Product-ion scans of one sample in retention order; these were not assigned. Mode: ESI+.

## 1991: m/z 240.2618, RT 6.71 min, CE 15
m/z	Height
84.0820	0.043
84.0860	0.068
124.0758	0.045
141.9717	0.033
157.9948	0.073
159.0595	0.041
180.9609	0.043
196.0916	0.031
197.1198	0.059
200.0886	0.031
202.9962	0.057
223.0655	0.094
240.2634	1.000

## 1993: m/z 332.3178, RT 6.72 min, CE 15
m/z	Height
91.0566	0.173
240.2618	0.454
241.2639	0.078
332.3175	1.000

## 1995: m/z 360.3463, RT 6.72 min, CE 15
m/z	Height
91.0571	0.238
268.2909	0.492
269.2919	0.049
360.3462	1.000

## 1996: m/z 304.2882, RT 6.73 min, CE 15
m/z	Height
91.0566	0.223
97.1059	0.022
159.0939	0.029
164.0975	0.040
212.2322	0.474
213.2365	0.096
242.2669	0.027
304.2894	1.000

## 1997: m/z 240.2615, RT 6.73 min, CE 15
m/z	Height
79.0573	0.048
140.9689	0.165
158.0935	0.046
184.0202	0.074
190.9991	0.058
210.1207	0.058
221.1607	0.119
223.1437	0.056
240.2632	1.000

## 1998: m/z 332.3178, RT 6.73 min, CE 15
m/z	Height
91.0567	0.171
92.0599	0.022
240.2618	0.417
241.2644	0.066
332.3179	1.000

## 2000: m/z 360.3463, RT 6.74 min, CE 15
m/z	Height
91.0568	0.172
268.2905	0.420
269.2935	0.044
360.3463	1.000

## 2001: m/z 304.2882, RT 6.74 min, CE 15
m/z	Height
58.0670	0.030
91.0567	0.219
206.9117	0.028
212.2322	0.647
213.2365	0.057
250.9594	0.028
304.2878	1.000

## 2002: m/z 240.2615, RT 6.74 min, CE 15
m/z	Height
71.0895	0.049
84.0861	0.053
119.0880	0.030
131.0591	0.069
134.9426	0.026
152.8569	0.080
158.0358	0.055
172.0832	0.020
180.9609	0.022
182.1514	0.040
205.1298	0.030
213.0339	0.031
221.1567	0.035
223.0687	0.035
227.0403	0.023
240.2615	1.000

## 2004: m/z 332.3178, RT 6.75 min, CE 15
m/z	Height
91.0565	0.209
240.2613	0.479
241.2643	0.078
332.3179	1.000

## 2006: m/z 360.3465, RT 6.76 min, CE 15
m/z	Height
91.0573	0.111
268.2916	0.388
269.2939	0.084
270.2997	0.036
360.3464	1.000

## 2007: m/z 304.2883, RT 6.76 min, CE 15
m/z	Height
91.0572	0.360
92.0600	0.066
212.2328	0.471
213.2310	0.061
213.2372	0.044
214.2415	0.051
243.2231	0.035
245.9077	0.028
304.2888	1.000

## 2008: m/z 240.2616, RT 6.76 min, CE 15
m/z	Height
84.0836	0.055
97.0757	0.078
98.9632	0.066
98.9772	0.037
108.9053	0.022
121.0954	0.034
145.0840	0.062
153.0028	0.056
158.0710	0.022
158.8414	0.022
180.1218	0.031
180.8263	0.032
182.1255	0.096
227.1000	0.021
240.2615	1.000

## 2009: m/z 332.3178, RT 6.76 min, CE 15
m/z	Height
91.0566	0.168
240.2621	0.472
241.2650	0.077
332.3175	1.000

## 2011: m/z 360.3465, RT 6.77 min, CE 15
m/z	Height
91.0570	0.202
91.1286	0.015
268.2910	0.360
269.2953	0.085
298.9746	0.018
360.3466	1.000

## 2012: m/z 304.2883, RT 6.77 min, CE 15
m/z	Height
58.0709	0.020
91.0548	0.094
91.0583	0.078
92.0609	0.060
93.0592	0.020
212.2326	0.455
213.2348	0.036
291.1455	0.039
304.2892	1.000

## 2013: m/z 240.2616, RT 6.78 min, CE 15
m/z	Height
69.0736	0.064
124.1010	0.037
150.0439	0.129
154.1362	0.052
166.1207	0.039
188.1051	0.043
195.1136	0.132
206.1388	0.070
207.9282	0.039
213.0291	0.045
219.2661	0.068
222.1667	0.030
223.1390	0.068
224.1014	0.047
227.1181	0.059
240.2601	1.000

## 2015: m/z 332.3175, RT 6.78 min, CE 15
m/z	Height
91.0567	0.184
92.0604	0.021
240.2621	0.455
241.2661	0.062
332.3177	1.000

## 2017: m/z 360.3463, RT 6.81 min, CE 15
m/z	Height
91.0567	0.125
268.2917	0.507
269.2945	0.076
270.2971	0.033
360.3478	1.000

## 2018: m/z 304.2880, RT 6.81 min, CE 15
m/z	Height
91.0563	0.215
91.0661	0.027
180.1724	0.028
212.2313	0.481
212.2388	0.077
213.2370	0.134
214.2408	0.022
233.1375	0.030
236.0945	0.019
240.8810	0.042
304.2888	1.000

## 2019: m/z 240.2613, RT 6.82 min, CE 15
m/z	Height
84.0836	0.080
85.0790	0.074
98.9773	0.044
135.0674	0.086
146.1003	0.047
153.1021	0.056
158.9785	0.160
177.9695	0.056
186.0029	0.187
198.0597	0.047
212.1071	0.065
226.0897	0.098
240.2618	1.000

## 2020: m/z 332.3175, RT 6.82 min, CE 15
m/z	Height
91.0569	0.126
92.0607	0.018
240.2619	0.393
241.2647	0.070
332.3174	1.000

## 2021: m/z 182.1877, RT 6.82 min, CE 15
m/z	Height
71.0626	0.054
83.0885	0.064
84.0960	0.093
98.0979	0.044
98.9754	0.051
98.9798	0.125
100.1126	0.049
129.1435	0.096
138.1094	0.056
182.1861	1.000

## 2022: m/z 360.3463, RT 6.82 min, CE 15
m/z	Height
91.0570	0.106
125.8765	0.014
268.2908	0.345
269.2947	0.117
360.3469	1.000

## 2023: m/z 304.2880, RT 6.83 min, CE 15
m/z	Height
91.0563	0.353
135.0929	0.038
157.0921	0.059
212.2325	0.892
219.8295	0.054
304.2869	1.000

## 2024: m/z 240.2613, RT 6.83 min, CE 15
m/z	Height
99.0950	0.054
99.1007	0.048
114.1039	0.030
121.0809	0.056
140.9641	0.038
157.0547	0.098
158.9769	0.040
162.1126	0.092
162.1253	0.062
163.1231	0.036
174.0581	0.044
193.7893	0.052
217.1113	0.028
240.2632	1.000

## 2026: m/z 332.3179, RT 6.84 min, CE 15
m/z	Height
91.0566	0.120
92.0602	0.024
240.2617	0.391
241.2660	0.075
332.3177	1.000

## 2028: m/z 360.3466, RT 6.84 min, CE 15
m/z	Height
91.0572	0.177
268.2908	0.364
269.2946	0.120
360.3465	1.000

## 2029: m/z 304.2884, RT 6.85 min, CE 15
m/z	Height
91.0527	0.031
91.0562	0.176
104.9927	0.029
143.8283	0.024
212.2321	0.533
213.2307	0.049
213.2358	0.058
214.2381	0.024
254.1511	0.023
262.2154	0.031
289.2169	0.022
296.1761	0.027
304.2882	1.000

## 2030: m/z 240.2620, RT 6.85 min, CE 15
m/z	Height
84.0830	0.161
98.9776	0.043
106.0645	0.036
113.9694	0.062
175.0947	0.065
180.1070	0.046
192.9762	0.036
210.1266	0.037
240.2619	1.000

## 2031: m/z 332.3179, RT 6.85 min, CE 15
m/z	Height
91.0566	0.181
240.2624	0.511
241.2649	0.091
332.3178	1.000

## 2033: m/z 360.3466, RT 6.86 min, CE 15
m/z	Height
91.0564	0.072
268.2914	0.448
269.2930	0.074
360.3466	1.000

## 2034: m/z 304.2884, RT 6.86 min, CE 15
m/z	Height
69.0337	0.023
91.0568	0.226
92.0604	0.018
186.1282	0.019
212.2328	0.413
213.2360	0.074
214.2412	0.017
215.7998	0.036
255.2725	0.041
292.9608	0.031
293.2247	0.017
304.2885	1.000

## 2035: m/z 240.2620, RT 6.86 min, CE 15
m/z	Height
57.0102	0.024
72.0840	0.025
84.0568	0.018
84.0807	0.025
99.0942	0.055
111.0909	0.020
112.1128	0.020
130.1389	0.039
138.1107	0.029
151.1222	0.039
152.1193	0.022
178.0288	0.016
184.0855	0.058
225.1331	0.023
240.2616	1.000

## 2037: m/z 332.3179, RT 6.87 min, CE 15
m/z	Height
91.0570	0.198
240.2622	0.521
241.2663	0.109
332.3174	1.000

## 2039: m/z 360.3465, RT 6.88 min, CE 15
m/z	Height
91.0576	0.132
240.2631	0.027
268.2905	0.446
269.2930	0.028
269.2990	0.027
270.2953	0.021
360.3460	1.000

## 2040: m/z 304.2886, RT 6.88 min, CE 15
m/z	Height
91.0572	0.415
106.0447	0.040
116.9338	0.038
134.0964	0.027
168.0671	0.028
188.0390	0.034
201.0243	0.050
211.1104	0.063
212.2333	0.652
213.2340	0.142
233.2001	0.033
290.1294	0.056
304.2891	1.000

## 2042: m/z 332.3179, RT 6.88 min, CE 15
m/z	Height
91.0567	0.194
240.2616	0.521
241.2639	0.105
332.3173	1.000

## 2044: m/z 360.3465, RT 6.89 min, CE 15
m/z	Height
91.0566	0.093
92.0600	0.025
268.2918	0.375
269.2959	0.070
360.3464	1.000

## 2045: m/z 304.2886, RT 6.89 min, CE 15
m/z	Height
58.0689	0.060
91.0570	0.504
112.1128	0.033
212.2318	0.779
213.2331	0.070
213.2397	0.045
245.1391	0.032
299.1710	0.035
304.2891	1.000

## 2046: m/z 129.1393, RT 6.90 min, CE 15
m/z	Height
84.0845	1.000

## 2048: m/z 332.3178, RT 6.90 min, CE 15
m/z	Height
91.0569	0.189
92.0608	0.022
240.2621	0.467
241.2649	0.087
332.3178	1.000

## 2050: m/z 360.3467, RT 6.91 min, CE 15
m/z	Height
91.0570	0.173
238.2501	0.020
268.2917	0.428
269.2956	0.110
360.3462	1.000

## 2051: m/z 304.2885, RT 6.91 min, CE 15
m/z	Height
91.0563	0.372
212.2330	0.808
213.2345	0.092
244.2010	0.039
304.2882	1.000

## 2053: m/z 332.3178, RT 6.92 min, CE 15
m/z	Height
91.0571	0.185
240.2617	0.481
241.2658	0.076
332.3175	1.000

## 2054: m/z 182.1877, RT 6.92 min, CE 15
m/z	Height
83.0442	0.038
83.0889	0.130
99.9826	0.089
100.1139	0.113
109.0788	0.062
109.9725	0.116
124.0876	0.049
165.0980	0.124
172.1839	0.059
182.1873	1.000

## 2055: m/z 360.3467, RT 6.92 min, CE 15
m/z	Height
91.0565	0.122
268.2905	0.366
269.2957	0.072
360.3464	1.000

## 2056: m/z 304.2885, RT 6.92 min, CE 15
m/z	Height
65.0430	0.056
91.0565	0.352
171.1438	0.032
186.9132	0.049
203.0783	0.032
212.2325	0.688
212.2583	0.054
213.2335	0.070
215.1310	0.029
227.1612	0.044
230.2396	0.032
250.9550	0.032
268.0826	0.031
304.2884	1.000

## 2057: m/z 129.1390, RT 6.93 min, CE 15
m/z	Height
84.0820	1.000
129.1397	0.827

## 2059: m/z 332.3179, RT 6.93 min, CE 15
m/z	Height
91.0572	0.168
92.0598	0.019
240.2617	0.451
241.2642	0.078
332.3180	1.000

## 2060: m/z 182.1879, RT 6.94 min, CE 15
m/z	Height
55.0575	0.054
77.0432	0.243
83.0888	0.043
100.1148	0.296
101.1151	0.065
102.9678	0.042
119.0458	0.047
129.0686	0.051
182.1873	1.000

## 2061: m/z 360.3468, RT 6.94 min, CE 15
m/z	Height
91.0564	0.142
268.2919	0.364
269.2950	0.064
297.3256	0.015
360.3477	1.000

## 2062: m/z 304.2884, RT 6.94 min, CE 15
m/z	Height
91.0570	0.355
91.0605	0.094
205.0921	0.028
212.2326	0.649
212.8448	0.028
213.2351	0.073
304.2884	1.000

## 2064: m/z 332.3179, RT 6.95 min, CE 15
m/z	Height
91.0570	0.159
240.2620	0.383
241.2643	0.061
332.3177	1.000

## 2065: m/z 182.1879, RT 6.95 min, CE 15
m/z	Height
98.9763	0.144
100.1138	0.079
110.0794	0.045
118.8711	0.054
140.0375	0.059
182.1879	1.000

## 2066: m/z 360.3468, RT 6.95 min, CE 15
m/z	Height
91.0564	0.103
146.0684	0.020
268.2915	0.478
269.2941	0.097
360.3469	1.000

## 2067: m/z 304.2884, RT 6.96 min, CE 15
m/z	Height
58.0678	0.029
91.0563	0.390
112.1142	0.052
212.2320	0.636
213.2326	0.055
304.2880	1.000

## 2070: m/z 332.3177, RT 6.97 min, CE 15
m/z	Height
91.0567	0.180
92.0598	0.018
240.2614	0.389
241.2656	0.106
332.3177	1.000

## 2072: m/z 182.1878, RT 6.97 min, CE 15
m/z	Height
55.0569	0.073
56.9079	0.081
69.0464	0.042
83.9908	0.117
94.0576	0.071
98.9782	0.032
99.9804	0.069
100.1111	0.076
100.1155	0.058
102.9693	0.065
110.0835	0.060
121.0779	0.050
136.0934	0.073
137.1071	0.034
165.0983	0.040
167.1299	0.040
182.1873	1.000

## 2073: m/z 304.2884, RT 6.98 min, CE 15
m/z	Height
91.0565	0.281
129.0679	0.022
167.0797	0.068
179.9449	0.027
212.2260	0.076
212.2336	0.429
213.2348	0.116
213.2399	0.028
279.8813	0.020
304.2884	1.000

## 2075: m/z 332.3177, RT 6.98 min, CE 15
m/z	Height
91.0565	0.180
92.0603	0.024
240.2613	0.515
241.2644	0.088
332.3174	1.000

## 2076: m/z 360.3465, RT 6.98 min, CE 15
m/z	Height
91.0570	0.135
268.2914	0.361
269.2948	0.097
360.3457	1.000

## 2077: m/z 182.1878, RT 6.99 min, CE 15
m/z	Height
83.0891	0.117
96.0703	0.079
101.1159	0.069
135.0903	0.057
138.1075	0.027
144.9180	0.030
153.9388	0.022
182.1881	1.000

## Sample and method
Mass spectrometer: Waters SYNAPT G2-S
